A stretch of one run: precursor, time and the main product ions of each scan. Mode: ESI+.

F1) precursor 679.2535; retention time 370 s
365.1359; 100
337.1060; 50
366.1419; 16
338.1079; 11
399.1865; 10
339.1026; 9
597.4478; 8
225.1472; 8
185.1194; 6
223.1348; 6
127.0772; 6
331.2268; 6
677.4407; 6
129.0709; 6
325.2165; 6
539.3414; 6
565.3411; 6
596.4508; 6
341.1981; 5
407.2908; 5
461.2786; 5
106.0310; 5
135.1175; 5
163.1117; 5
207.2034; 5
251.1652; 5
307.2170; 5
502.2645; 5

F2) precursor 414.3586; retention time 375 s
319.2840; 100
151.0979; 23
414.3562; 19
320.2861; 14
133.0860; 6
257.2445; 4

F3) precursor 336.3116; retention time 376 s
151.1012; 100
319.2848; 86
133.0829; 41
293.2103; 32
321.2924; 30
177.1240; 27
275.2262; 26
314.1566; 26
136.1155; 23
139.1176; 23
247.2416; 23
213.2201; 22
224.0506; 22
228.0627; 22
275.1151; 22
95.0882; 21
106.0372; 20
149.1033; 20
193.1254; 20
209.1601; 20
239.1302; 20
291.1223; 20
152.0949; 19
316.1485; 18
303.2377; 17

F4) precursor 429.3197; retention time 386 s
429.3170; 100
324.3255; 20
427.2286; 7
135.0228; 7
190.1692; 6
219.1696; 6
243.0574; 6
154.9281; 6
95.0824; 6
109.1014; 6
125.0990; 6
294.2764; 6
325.3389; 6
166.0504; 5
193.9167; 5
275.2668; 5
197.1951; 5
319.1030; 5
167.0409; 5
201.1631; 5
215.1990; 5
277.2101; 5
339.2200; 5
387.1409; 5
223.2032; 5
276.1451; 5
283.2347; 5
287.1703; 5

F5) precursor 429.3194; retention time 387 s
429.3189; 100
179.1817; 5
215.1986; 5
122.9929; 4
427.3839; 4
102.8973; 3
423.2390; 3
327.3034; 3
197.1956; 3
193.9223; 3
229.1510; 3
311.2909; 3
320.7142; 3
355.3453; 3
375.2270; 3
109.0670; 3
109.0995; 3
135.0829; 3
230.0007; 3
426.4029; 3
161.0890; 3
215.1482; 3
229.9404; 3
285.2697; 3
380.0067; 3
384.7737; 3
385.3160; 3
95.0863; 3

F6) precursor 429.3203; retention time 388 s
429.3174; 100
325.3266; 4
427.3914; 4
369.2990; 4
325.2381; 3
160.9881; 3
189.1275; 3
324.3241; 3
311.2979; 3
105.0261; 2
166.0902; 2
211.2098; 2
119.0816; 2
188.0964; 2
294.2184; 2
414.3115; 2
131.0870; 2
178.1124; 2
184.0982; 2
187.0996; 2
320.2158; 2
364.2881; 2
377.3754; 2
126.0862; 2
219.1137; 2
364.7892; 2
371.1973; 2
133.0885; 2

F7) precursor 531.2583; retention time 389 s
531.2562; 100
142.9374; 9
363.2461; 8
520.8696; 5
133.0862; 5
529.2332; 5
529.3474; 4
199.1231; 4
319.2177; 4
383.2766; 4
451.3004; 4
177.1133; 4
265.1737; 3
102.0680; 3
176.1022; 3
427.7588; 3
91.0562; 3
232.1273; 3
386.3235; 3
144.0887; 3
233.1323; 3
342.2001; 3
411.2999; 3
135.0782; 3
145.1001; 3
148.1192; 3
179.1062; 3
188.1046; 3

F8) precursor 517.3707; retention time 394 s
517.3711; 100
508.3445; 11
515.2899; 11
417.7395; 10
415.2618; 9
310.1970; 8
209.1082; 7
259.8193; 7
279.1053; 7
417.2304; 7
275.1347; 7
320.7459; 7
416.2683; 7
163.1167; 6
254.1367; 6
506.3724; 6
125.0589; 6
458.3279; 6
91.9558; 6
222.1615; 6
261.1319; 6
265.1583; 6
373.2225; 6
407.7643; 6
506.8782; 6
515.3558; 6
155.0864; 6
199.1222; 6

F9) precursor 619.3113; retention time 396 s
619.3093; 100
499.3607; 11
539.4147; 9
500.3636; 4
239.0873; 4
540.4192; 2
195.0577; 2
243.1214; 2
539.3472; 2
309.1262; 2
283.1141; 2
501.3696; 2
371.2296; 2
257.2498; 2
615.4808; 2
142.9423; 2
265.1057; 2
515.3523; 1
271.1454; 1
287.1435; 1
151.0311; 1
177.1074; 1
363.2514; 1
213.2258; 1
598.4437; 1
617.4028; 1
198.1343; 1
496.3342; 1

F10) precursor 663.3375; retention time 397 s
663.3355; 100
543.3866; 22
544.3898; 6
562.3967; 6
563.3957; 5
239.0876; 5
561.3965; 4
287.1453; 2
142.9390; 2
559.3821; 2
583.4418; 2
195.0607; 2
283.1118; 2
660.5193; 2
301.2747; 2
499.3616; 1
661.3273; 1
265.1024; 1
564.4055; 1
661.4391; 1
243.1191; 1
560.3876; 1
583.3768; 1
309.1278; 1
545.3895; 1
281.0992; 1
288.1514; 1
365.1298; 1

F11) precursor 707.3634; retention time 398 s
707.3616; 100
587.4141; 27
606.4247; 13
607.4311; 10
605.4246; 10
588.4186; 8
365.1372; 7
627.4690; 6
608.4296; 3
366.1331; 3
239.0818; 2
703.5405; 2
704.5429; 2
687.4449; 2
543.3868; 2
628.4692; 2
142.9370; 2
609.4346; 2
472.2915; 2
704.3455; 1
629.4744; 1
283.1073; 1
206.1485; 1
133.0841; 1
344.1584; 1
353.1607; 1
419.2251; 1
603.4366; 1

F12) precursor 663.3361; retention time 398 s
663.3364; 100
583.4362; 34
543.3846; 22
544.3849; 9
660.5113; 8
584.4434; 8
561.3961; 8
239.0818; 7
415.2521; 6
643.4879; 6
562.4118; 6
559.3743; 5
659.5140; 5
221.1400; 5
365.1313; 5
642.4893; 5
499.3629; 5
349.1910; 5
309.1263; 4
366.1362; 4
563.3968; 4
133.0828; 4
177.1120; 4
455.3414; 4
545.3751; 4
123.0833; 3
185.1355; 3
283.1131; 3

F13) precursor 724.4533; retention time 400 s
644.4945; 100
645.4982; 27
627.4705; 24
649.4494; 21
646.4853; 20
646.5193; 12
365.1406; 10
279.0635; 9
403.3395; 9
428.7708; 9
109.0704; 9
151.1033; 9
361.2276; 9
663.4774; 9
356.7745; 8
227.0636; 8
427.2405; 8
101.0639; 7
133.0865; 7
134.0839; 7
410.2494; 7
569.2717; 7
646.4354; 7
663.4056; 7
674.4109; 7
141.1323; 7
307.1576; 7
358.2219; 7

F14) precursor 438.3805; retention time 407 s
239.1501; 100
421.3527; 91
422.3562; 27
133.0860; 20
240.1505; 15
177.1092; 10
151.0977; 6
271.2641; 6
438.3797; 5
183.2098; 4

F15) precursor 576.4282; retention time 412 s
413.3760; 100
414.3824; 46
395.3700; 35
241.2150; 32
415.3870; 28
294.1255; 24
223.2070; 22
396.3654; 22
135.1221; 14
373.2379; 13
534.3294; 12
557.4192; 12
215.1726; 11
295.1261; 11
435.6578; 11
298.3286; 10
418.7589; 10
208.0399; 10
255.1514; 10
141.1096; 10
233.2142; 10
393.2207; 10
413.3242; 10
535.3376; 10
554.8845; 10
150.9787; 9
159.1196; 9
163.0837; 9

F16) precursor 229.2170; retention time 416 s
229.2183; 100
103.0755; 18
97.1017; 17
209.1911; 15
173.1523; 13
153.1270; 13
163.9396; 11
191.1801; 11
135.1145; 10
139.1097; 10
151.1107; 10
117.0893; 8
158.0622; 8
186.1217; 8
187.1692; 8
118.0916; 7
121.1015; 7
125.0974; 7
123.1129; 7
156.0612; 7
172.1315; 7
111.1235; 7
181.9515; 7
174.9263; 6
186.9490; 6
195.1697; 6
208.1405; 6
91.1283; 6

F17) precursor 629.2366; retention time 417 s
629.2338; 100
428.3666; 7
163.0765; 6
451.3187; 5
445.3788; 4
583.9111; 4
105.0343; 4
586.3931; 4
343.1205; 3
351.2491; 3
149.9520; 3
194.0414; 3
219.2138; 3
245.1918; 3
280.1564; 3
106.0339; 3
262.1019; 3
263.1216; 3
301.1483; 3
454.2932; 3
565.4298; 3
609.3845; 3
173.0929; 3
256.2391; 3
300.2174; 3
438.3434; 3
446.3817; 3
549.3670; 3

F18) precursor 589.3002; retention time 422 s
589.2944; 100
333.2224; 13
450.7443; 9
168.0808; 8
178.1097; 8
287.1467; 8
323.2188; 8
177.1124; 8
245.1513; 8
509.3476; 8
423.7751; 8
185.0789; 8
191.0532; 8
213.0778; 8
282.1348; 8
319.2096; 8
411.3985; 8
204.1466; 7
244.1250; 7
283.2682; 7
403.2840; 7
438.1853; 7
518.7117; 7
544.8741; 7
568.3523; 7
211.0393; 7
256.0863; 7
344.0456; 7

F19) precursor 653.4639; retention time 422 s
337.1027; 100
338.1127; 26
653.4559; 18
293.1791; 16
325.2040; 12
133.0911; 11
339.2480; 10
365.1357; 9
125.0946; 9
298.1881; 9
523.7462; 9
650.4333; 9
401.2142; 9
183.1067; 8
367.0295; 8
471.2787; 8
483.2505; 8
517.7701; 8
147.1203; 8
231.1722; 8
323.2653; 8
339.9895; 8
573.2407; 8
146.0670; 8
189.1123; 8
197.2202; 8
265.0605; 8
425.2253; 8

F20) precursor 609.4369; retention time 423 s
395.3668; 100
609.4385; 77
531.3865; 43
163.0762; 38
532.3866; 23
600.9227; 17
164.0800; 16
124.0780; 15
105.0341; 15
221.1105; 15
601.4235; 15
155.1113; 14
333.2005; 13
186.1326; 12
527.4332; 12
607.4052; 12
396.3694; 11
245.2322; 11
302.2915; 11
184.0685; 10
233.1475; 10
308.1508; 10
369.1314; 10
131.0741; 9
526.4315; 9
276.1682; 9
216.1480; 9
255.2405; 9

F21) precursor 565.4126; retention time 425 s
565.4111; 100
556.8978; 30
557.3942; 21
133.0825; 16
557.9084; 14
559.3762; 13
558.8907; 11
563.3884; 10
333.1929; 9
413.2963; 7
563.3426; 7
221.1379; 6
232.1255; 6
509.2047; 6
279.0207; 6
289.8046; 6
294.1707; 6
446.6671; 6
520.0213; 6
278.3137; 5
286.7190; 5
317.1808; 5
377.1994; 5
511.8285; 5
158.0898; 5
339.7256; 5
422.2496; 5
563.9017; 5

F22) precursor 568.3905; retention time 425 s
568.3896; 100
565.4129; 76
565.9103; 76
557.3964; 57
566.4084; 54
556.9036; 31
557.8973; 28
133.0889; 24
559.8861; 22
550.8408; 13
162.1406; 12
283.1712; 12
347.1729; 12
566.0461; 12
560.8777; 12
349.7860; 11
385.2458; 11
387.4619; 11
450.7761; 11
524.4426; 11
566.0062; 11
177.1044; 11
265.1576; 11
329.3065; 11
369.2003; 11
403.2481; 11
523.9418; 11
526.3524; 11

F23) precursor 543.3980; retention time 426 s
543.3966; 100
534.8815; 38
535.3818; 30
537.3650; 13
535.8790; 12
523.8372; 6
275.2306; 6
540.3701; 5
536.3959; 5
519.0094; 5
527.3810; 5
285.2743; 5
541.3972; 5
534.9499; 5
448.1308; 4
221.1402; 4
373.7417; 4
135.1176; 4
188.1046; 4
420.2173; 4
437.2735; 4
498.4619; 4
152.0827; 4
153.0824; 4
535.4697; 4
537.8724; 4
313.2762; 4
337.1723; 4

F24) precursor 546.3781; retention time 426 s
543.3942; 100
543.8954; 98
546.3724; 64
534.8802; 57
544.4009; 48
537.3535; 38
536.3967; 30
537.8521; 26
133.0856; 25
538.3757; 22
285.2865; 18
333.1889; 18
535.8834; 17
535.3834; 15
513.8909; 14
286.2781; 14
419.2233; 14
513.3682; 13
406.2404; 12
213.1627; 12
277.1902; 12
330.2201; 12
111.0795; 11
361.7422; 11
396.7936; 11
230.1575; 11
252.1627; 11
265.1673; 11

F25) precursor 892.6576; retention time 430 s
892.6535; 100
875.6334; 10
876.6345; 6
427.2112; 6
133.0874; 5
890.5767; 4
157.9922; 3
890.5421; 3
192.0879; 3
285.2776; 3
679.3932; 3
881.2399; 3
231.2144; 3
519.3230; 3
174.1041; 3
206.1400; 3
277.2166; 3
877.6171; 3
301.2000; 3
489.3188; 3
594.4740; 3
594.7814; 3
788.5610; 3
165.0832; 2
417.3661; 2
583.3247; 2
680.1813; 2
176.0985; 2

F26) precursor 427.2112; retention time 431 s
427.2090; 100
102.0659; 6
233.1171; 6
109.1026; 5
168.1142; 5
221.1444; 5
174.1225; 5
201.1066; 5
352.3192; 5
395.3292; 5
258.0883; 4
159.0813; 4
253.2209; 4
345.2636; 4
119.0816; 4
153.0208; 4
181.1584; 4
271.1682; 4
283.2647; 4
297.1553; 4
301.1344; 4
407.3229; 4
199.1684; 4
231.2106; 4
292.0225; 4
309.1579; 4
328.2212; 4
412.3749; 4

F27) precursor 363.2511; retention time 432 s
363.2487; 100
163.0738; 36
164.0817; 31
361.2699; 19
235.2316; 13
299.2462; 13
165.0790; 12
232.0828; 12
243.1021; 12
323.2076; 12
281.0967; 11
149.0597; 11
252.2439; 11
340.1797; 11
106.0386; 10
118.1200; 10
127.1017; 10
138.9884; 10
149.1347; 10
180.0146; 10
107.0777; 10
163.9812; 10
334.2899; 10
281.2452; 9
326.2749; 9
347.2687; 9
105.0357; 9
142.0834; 9

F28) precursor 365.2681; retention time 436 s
365.2658; 100
363.2503; 4
347.3245; 2
243.0933; 2
105.0280; 1
118.0877; 1
191.1135; 1
231.0602; 1
324.1916; 1
232.2859; 1
151.1008; 1
132.1032; 1
167.0382; 1
119.0859; 1
299.1935; 1
129.0663; 1
183.1711; 1
347.8472; 1
281.1776; 1

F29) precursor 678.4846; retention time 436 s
678.4823; 100
337.1042; 57
365.1369; 38
365.2657; 15
338.1084; 9
674.5273; 9
338.1439; 8
676.4363; 8
675.5378; 6
363.2411; 6
366.2698; 6
675.4329; 6
330.3135; 5
145.0952; 5
183.7852; 5
155.0730; 5
171.0583; 5
279.9080; 5
247.1383; 5
136.0459; 4
189.0028; 4
213.1212; 4
240.0780; 4
329.2918; 4
384.2314; 4
641.4150; 4
654.2293; 4
105.0301; 4

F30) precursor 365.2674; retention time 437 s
365.2652; 100
347.3178; 27
363.2459; 12
151.0958; 9
105.0344; 9
123.0435; 9
219.0075; 9
285.2733; 8
263.2600; 7
119.0880; 7
129.1036; 7
197.2166; 7
243.0956; 7
288.2324; 7
124.0004; 7
179.0874; 7
195.1256; 7
267.0093; 7
339.2416; 7
363.1879; 7
363.3470; 7
363.2859; 6

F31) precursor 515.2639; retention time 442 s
515.2624; 100
513.3545; 30
397.2720; 15
455.3135; 8
311.2591; 6
142.9397; 6
376.7727; 6
398.2599; 5
398.2935; 5
377.7730; 4
192.1182; 4
167.0742; 4
245.1387; 4
195.1340; 4
376.2133; 3
392.1214; 3
456.3160; 3
125.0922; 3
204.1095; 3
312.2746; 3
341.2443; 3
411.2960; 3
153.0945; 3
155.1062; 3
247.2446; 3
481.3781; 3
99.1164; 3
105.0321; 3

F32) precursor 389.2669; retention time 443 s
389.2657; 100
195.1217; 41
133.0850; 18
177.1098; 11
89.0616; 10
285.2749; 9
109.0663; 6
196.1175; 6
141.0945; 6
107.0726; 5
109.0206; 5
149.0692; 5
280.1774; 5
387.2971; 5
151.1161; 5
293.2401; 5
348.2589; 5
370.2666; 5
139.1456; 5
381.2282; 5
194.8536; 5
197.2328; 5
211.1662; 5
386.3194; 5
149.0255; 4
387.0545; 4
384.2040; 4
387.3401; 4

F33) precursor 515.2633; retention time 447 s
515.2612; 100
513.3183; 22
142.9385; 9
479.3359; 5
397.2747; 4
303.2378; 4
435.3647; 4
227.1281; 4
481.3505; 3
144.9395; 3
436.3636; 3
495.3452; 3
243.1219; 3
311.2603; 2
169.0797; 2
263.2407; 2
125.1300; 2
147.1213; 2
149.1348; 2
207.1432; 2
221.0692; 2
457.3450; 2
481.9657; 2
141.0921; 2
189.1230; 2
200.1545; 2
219.0781; 2
496.4005; 2

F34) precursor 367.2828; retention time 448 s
365.1358; 100
367.2828; 37
365.2686; 10
325.1682; 7
141.0921; 5
243.0585; 5
243.0994; 5

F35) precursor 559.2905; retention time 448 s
559.2892; 100
142.9390; 6
263.2352; 4
391.2797; 4
455.3303; 3
439.3386; 3
515.2669; 3
195.0597; 3
151.0366; 2
133.0979; 2
479.3311; 2
149.0182; 2
557.3318; 2
281.2523; 2
239.0851; 2
93.0688; 2
225.1838; 2
303.2219; 2
440.3458; 2
456.3315; 1
149.1333; 1
97.0996; 1
245.2233; 1
311.1256; 1
325.2026; 1
411.3139; 1
220.1772; 1
250.2488; 1

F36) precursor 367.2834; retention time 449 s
365.1356; 100
367.2823; 75
141.0890; 10
325.1645; 6
229.0496; 5
177.0972; 5
343.1686; 5

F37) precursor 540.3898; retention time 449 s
457.3478; 100
458.3514; 82
540.3909; 34
251.2374; 32
459.3558; 21
269.2497; 19
270.2499; 13
519.4802; 12
538.3123; 12
537.3662; 12
233.2275; 11
538.4622; 10
252.2401; 9
537.3147; 9
294.2283; 7
149.1347; 7
282.2357; 7
252.0039; 7
121.1045; 6
183.1603; 6
211.1315; 6
250.2079; 6
265.1508; 6
313.2653; 6
193.1558; 6
215.1754; 6
233.1898; 6
234.2363; 6

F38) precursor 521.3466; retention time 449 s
521.3445; 100
519.3246; 6
507.4918; 4
200.1799; 4
519.4506; 4
123.1186; 4
263.1763; 4
215.1181; 3
266.9477; 3
518.8291; 3
227.2136; 3
350.2211; 3
133.1015; 3
199.1347; 3
203.0598; 3
353.1670; 3
403.3876; 3
499.9720; 3
506.3591; 3
233.1201; 3
235.1342; 3
246.1453; 3
207.0975; 3
255.2341; 3
303.2636; 3
481.2852; 3
131.0665; 3
250.2144; 3

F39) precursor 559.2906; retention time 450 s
559.2885; 100
309.2779; 4
142.9377; 3
455.3329; 3
310.2848; 2
391.2795; 2
195.0609; 1
411.3089; 1
367.2814; 1
243.1212; 1
439.3398; 1
151.0311; 1
347.2541; 1
303.2227; 1
259.1180; 1
435.2958; 1
239.0881; 1
456.3467; 1
479.3291; 1
557.3845; 1
224.0655; 1
144.9323; 1
556.3817; 1
479.3969; 1
480.3311; 1

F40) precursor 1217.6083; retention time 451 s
1217.6036; 100
842.4145; 9
945.4435; 8
559.2836; 7
377.1838; 7
177.0874; 7
218.9253; 6
1212.6495; 6
681.3695; 5
745.3341; 5
841.4011; 5
215.1756; 5
382.3708; 5
201.1131; 5
255.1681; 5
515.2755; 5
548.2861; 5
695.3469; 5
101.0620; 5
111.0459; 5
546.0768; 5
1215.6791; 5
575.2799; 4
567.3097; 4
576.3201; 4
738.7839; 4
828.1661; 4
1214.6750; 4

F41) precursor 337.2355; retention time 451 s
337.2339; 100
335.2538; 17
151.0985; 12
135.1152; 10
319.1839; 10
331.0190; 10
121.0288; 10
211.1433; 10
303.2707; 10
319.2273; 10
184.9787; 9
196.0296; 9
319.2735; 9

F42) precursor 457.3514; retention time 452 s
457.3509; 100
455.1795; 5
440.3772; 5
91.0542; 4
413.1869; 4
455.3465; 4
109.1058; 4
175.1394; 4
454.2964; 4
111.0781; 4
284.3065; 4
454.3849; 4
95.0882; 4
141.0949; 4
223.1972; 4
161.0157; 3
243.1658; 3
233.1896; 3
279.2285; 3
455.2872; 3
135.1129; 3
171.1338; 3
191.1383; 3
306.2976; 3
361.3224; 3
109.0666; 3
125.0900; 3
159.0888; 3

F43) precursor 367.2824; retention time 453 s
365.1364; 100
367.2809; 60
243.0975; 7
365.2742; 4
364.3789; 4

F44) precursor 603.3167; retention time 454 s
603.3151; 100
483.3660; 6
142.9379; 5
499.3607; 3
239.0879; 2
195.0616; 2
265.1027; 1
523.3556; 1
484.3701; 1
287.1425; 1
193.0423; 1
347.2511; 1
391.2825; 1
601.3897; 1
435.3106; 1
455.3325; 1
243.1225; 1
221.0729; 1
237.0686; 1
479.3257; 1

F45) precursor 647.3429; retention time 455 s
647.3411; 100
527.3916; 21
528.3970; 6
239.0855; 4
347.2529; 4
142.9382; 4
151.0360; 3
265.0999; 3
567.3826; 3
337.1002; 3
309.1308; 2
195.0612; 2
543.3834; 2
607.4233; 2
243.1186; 2
283.1115; 2
544.4019; 2
237.0684; 2
240.0891; 2
287.1475; 2
608.4202; 2
455.3419; 2
483.3626; 2
605.4444; 1
303.2238; 1
529.3955; 1
609.4310; 1
327.1329; 1

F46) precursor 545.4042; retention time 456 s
545.4020; 100
107.0840; 9
543.3135; 8
543.3573; 8
527.3990; 8
164.1037; 6
231.1449; 6
497.3126; 6
507.3084; 6
97.1037; 6
137.0893; 6
141.1088; 6
215.1348; 6
252.1621; 6
534.8854; 6
536.3856; 6
542.6391; 6
123.0403; 5
348.2444; 5
97.0664; 5
119.0860; 5
164.0756; 5
193.1216; 5
263.1184; 5
390.7604; 5
433.2046; 5
498.5017; 5
112.0898; 5

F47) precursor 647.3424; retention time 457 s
647.3404; 100
527.3906; 12
528.3985; 6
239.0872; 5
543.3878; 2
142.9379; 2
265.1023; 2
243.1204; 2
567.3885; 2
529.3952; 1
287.1479; 1
391.2740; 1
567.4492; 1
195.0612; 1
221.0737; 1
625.4419; 1
337.1044; 1
483.3639; 1
309.1283; 1
266.1058; 1
347.2523; 1
602.4194; 1
455.3311; 1
395.3098; 1
568.4485; 1
144.9388; 1
193.0394; 1
411.3062; 1

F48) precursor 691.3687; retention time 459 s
691.3683; 100
571.4171; 20
572.4276; 8
611.4755; 7
239.0877; 5
590.4287; 3
265.0988; 3
591.4285; 3
287.1424; 2
587.4060; 2
612.4703; 2
142.9405; 2
195.0580; 2
574.4293; 2
589.4199; 2
177.1111; 2
283.1178; 2
337.1045; 2
243.1202; 2
523.3679; 2
687.4187; 2
416.2537; 2
309.1281; 2
689.4205; 2
241.2748; 1
573.4185; 1
331.1791; 1
133.1071; 1

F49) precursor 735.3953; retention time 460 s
735.3931; 100
615.4428; 43
616.4448; 13
635.4597; 9
617.4498; 9
633.4525; 9
634.4545; 7
309.2758; 5
656.4831; 5
655.4958; 4
309.1324; 4
327.1368; 4
239.0882; 3
571.4246; 3
636.4568; 3
142.9353; 3
159.1113; 3
433.1132; 3
149.0182; 3
131.0118; 2
287.1485; 2
379.2865; 2
221.0806; 2
353.1559; 2
412.3100; 2
439.3449; 2
732.4952; 2
380.7430; 2

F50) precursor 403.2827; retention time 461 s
403.2807; 100
283.2639; 11
149.0616; 10
401.3278; 4
278.2172; 4
289.2191; 4
97.0644; 4
123.9672; 3
251.0374; 3
363.1861; 3
295.2149; 3
296.1449; 3
315.2358; 3
383.4250; 3
129.0867; 3
211.0305; 3
195.1757; 3
365.1786; 3
119.0859; 3
297.2272; 3
339.3223; 3
373.1611; 3
385.3152; 3
169.0099; 3
229.2291; 3
359.2200; 3
384.3210; 3
384.3600; 3

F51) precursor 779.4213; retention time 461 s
779.4202; 100
659.4713; 27
678.4818; 18
677.4732; 12
660.4736; 11
679.4845; 7
615.4337; 6
680.4882; 5
699.5203; 5
239.0836; 4
202.1144; 4
661.4737; 4
331.1708; 3
142.9380; 3
403.2731; 3
243.1120; 3
675.4661; 3
177.1115; 3
365.1308; 2
700.5176; 2
133.0865; 2
242.0724; 2
287.1617; 2
297.1689; 2
305.8175; 2
309.1263; 2
367.2769; 2
338.1110; 2

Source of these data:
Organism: Homo sapiens
Instrument: maXis
Preparation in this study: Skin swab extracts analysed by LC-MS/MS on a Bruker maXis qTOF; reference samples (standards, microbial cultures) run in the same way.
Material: skin swab
Title: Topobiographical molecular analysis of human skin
